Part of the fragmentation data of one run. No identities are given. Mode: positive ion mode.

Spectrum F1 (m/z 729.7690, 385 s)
strong (>30%): 729.764
medium (5-30%): 89.058 307.269 685.404 685.741 686.065 727.419 727.755
weak (<5%): 133.086 151.112 641.367 727.987

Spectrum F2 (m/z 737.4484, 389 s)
strong (>30%): 737.447
medium (5-30%): 133.086 307.265
weak (<5%): 89.059 158.964 188.100 200.950 308.263 690.070 690.750 734.105 734.446 735.108

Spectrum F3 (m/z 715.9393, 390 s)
strong (>30%): 715.936
medium (5-30%): 307.263
weak (<5%): 89.059 133.084 177.115 308.268 613.341 646.386 647.039 649.895 690.080 690.405 690.751 713.421

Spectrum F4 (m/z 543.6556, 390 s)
strong (>30%): 200.952 540.810 541.320 543.654
medium (5-30%): 307.261 540.324

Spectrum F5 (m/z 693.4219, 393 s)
strong (>30%): 693.421
medium (5-30%): 307.263 690.074 690.408 690.743 691.078
weak (<5%): 87.044 89.060 109.102 133.087 145.088 149.134 177.112 226.952 308.266 627.385 646.054 646.380 646.717 675.406 675.729 676.069 690.906 691.413 691.745

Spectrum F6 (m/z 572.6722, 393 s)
strong (>30%): 572.671
medium (5-30%): 307.265
weak (<5%): 89.060 109.098 189.166 306.214 308.271 437.241 438.240 556.325 557.079 569.317 570.659

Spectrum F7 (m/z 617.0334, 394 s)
strong (>30%): 477.990 540.008 617.032
medium (5-30%): 269.936 289.942 307.261 331.955 351.960 391.973 393.971 413.981 415.975 455.986 457.981 475.993 558.016
weak (<5%): 125.993 247.930 267.946 270.980 287.948 290.922 291.943 292.925 306.215 311.950 333.950 349.967 352.941 353.956 395.968 416.970 572.669 602.025 614.688 615.028

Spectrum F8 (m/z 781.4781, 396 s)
strong (>30%): 781.476
medium (5-30%): 307.263
weak (<5%): 133.086 177.109 216.926 226.952 308.270 778.468 778.968 779.449

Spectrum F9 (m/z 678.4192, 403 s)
strong (>30%): 678.416
weak (<5%): 133.084 144.075 177.114 294.940 307.263 308.267 612.377 675.402 675.914

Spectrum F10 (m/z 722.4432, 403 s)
strong (>30%): 722.442
medium (5-30%): 656.402 656.904 657.401
weak (<5%): 144.075 307.261 343.223 354.075

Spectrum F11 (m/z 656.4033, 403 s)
strong (>30%): 656.403
weak (<5%): 95.084 133.087 307.262 308.269 309.275 590.366 590.865 591.365 599.353 599.857 653.402 653.906

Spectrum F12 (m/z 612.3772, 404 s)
strong (>30%): 612.376
weak (<5%): 89.060 133.085 177.112 307.264 308.269 343.222 546.336 546.849 555.324 609.363 609.870 610.375

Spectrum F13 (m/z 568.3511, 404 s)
strong (>30%): 568.350
medium (5-30%): 307.262
weak (<5%): 95.085 133.087 308.267 511.303

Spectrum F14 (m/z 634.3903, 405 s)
strong (>30%): 634.389
medium (5-30%): 307.262 568.353 568.857
weak (<5%): 133.085 177.113 226.952 308.266 371.169 546.345 577.337

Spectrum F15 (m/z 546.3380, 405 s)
strong (>30%): 546.337
medium (5-30%): 307.264
weak (<5%): 89.061 95.087 133.087 308.267 343.224 371.167 489.282 543.328 544.828

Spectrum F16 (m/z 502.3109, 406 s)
strong (>30%): 502.311
medium (5-30%): 307.262
weak (<5%): 89.061 95.088 109.101 121.100 128.954 133.085 308.264 328.223 499.302 500.295

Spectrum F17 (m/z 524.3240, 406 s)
strong (>30%): 524.324
medium (5-30%): 307.264
weak (<5%): 79.054 89.060 95.086 262.919 308.268 467.284 521.807

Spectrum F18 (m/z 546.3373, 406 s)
strong (>30%): 546.337
medium (5-30%): 307.264
weak (<5%): 109.101 128.952 216.924 263.243 308.267 489.290 543.379

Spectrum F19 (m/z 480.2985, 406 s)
strong (>30%): 480.295
medium (5-30%): 128.959 307.261 308.270 459.949

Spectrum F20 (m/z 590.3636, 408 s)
strong (>30%): 590.363
medium (5-30%): 587.404
weak (<5%): 89.060 133.087 177.112 190.928 307.260 308.267 524.327 588.408

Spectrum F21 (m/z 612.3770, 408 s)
strong (>30%): 612.377
weak (<5%): 89.060 200.953 307.263 546.334 546.834

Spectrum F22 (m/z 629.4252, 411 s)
strong (>30%): 629.420
medium (5-30%): 227.201
weak (<5%): 228.202 626.387

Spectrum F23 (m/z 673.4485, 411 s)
strong (>30%): 673.448
weak (<5%): 128.956 200.952 227.199 228.200 607.362 607.866 653.137

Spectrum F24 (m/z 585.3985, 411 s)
strong (>30%): 227.200
medium (5-30%): 89.062 90.979 133.085 177.114 228.205 582.341

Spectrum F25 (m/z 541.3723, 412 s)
strong (>30%): 227.200 228.203
medium (5-30%): 200.953 538.317

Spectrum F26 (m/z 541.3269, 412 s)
strong (>30%): 541.326
medium (5-30%): 227.200
weak (<5%): 133.086 228.205 538.325

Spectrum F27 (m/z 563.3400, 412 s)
strong (>30%): 563.339
medium (5-30%): 227.200
weak (<5%): 133.085 228.205 497.302 497.803 560.333 560.832

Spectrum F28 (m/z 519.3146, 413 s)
strong (>30%): 519.313
medium (5-30%): 227.201
weak (<5%): 89.060 228.205

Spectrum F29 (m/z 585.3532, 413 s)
strong (>30%): 585.353
medium (5-30%): 227.201 519.314 519.818
weak (<5%): 228.201 233.069 475.287 475.792 497.305 520.319 558.017

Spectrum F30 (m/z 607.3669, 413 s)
strong (>30%): 541.326 607.366
medium (5-30%): 128.952 216.918 227.196 251.078 307.260 475.282 497.298 497.809 505.280 541.831 542.332

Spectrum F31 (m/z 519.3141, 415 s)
strong (>30%): 519.314
medium (5-30%): 227.199
weak (<5%): 163.029 228.203 233.072 409.244 419.726 453.276 453.775 454.278 495.045 516.301 517.371

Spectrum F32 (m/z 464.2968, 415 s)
strong (>30%): 227.201
medium (5-30%): 228.204 333.190 431.261
weak (<5%): 89.060 95.085 133.085 277.092 377.218

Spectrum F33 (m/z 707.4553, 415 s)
strong (>30%): 707.456
weak (<5%): 707.811 707.904

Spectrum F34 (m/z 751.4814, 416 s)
strong (>30%): 751.482
weak (<5%): 751.849

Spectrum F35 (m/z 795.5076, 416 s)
strong (>30%): 795.508
weak (<5%): 663.429

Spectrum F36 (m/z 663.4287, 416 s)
strong (>30%): 663.430
weak (<5%): 663.773 663.864

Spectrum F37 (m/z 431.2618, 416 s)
strong (>30%): 227.201 431.262
medium (5-30%): 83.085 158.962 174.071 228.204 240.111 251.077 309.283 310.280 428.759 429.318

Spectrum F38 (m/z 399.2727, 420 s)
strong (>30%): 399.271
medium (5-30%): 309.277
weak (<5%): 115.958 128.955 133.065

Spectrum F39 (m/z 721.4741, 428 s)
strong (>30%): 721.471
medium (5-30%): 226.947 719.431

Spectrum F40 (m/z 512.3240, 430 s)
strong (>30%): 512.325
medium (5-30%): 128.954 287.069

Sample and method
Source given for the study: Marine Sediment
Acquired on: impact
This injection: method: C18 RP-UHPLC, positive mode, Bruker maXis Impact; material: marine reef sediment; extract: 50% methanol
Project: SEED Sediment Samples Dec 2018
Accession: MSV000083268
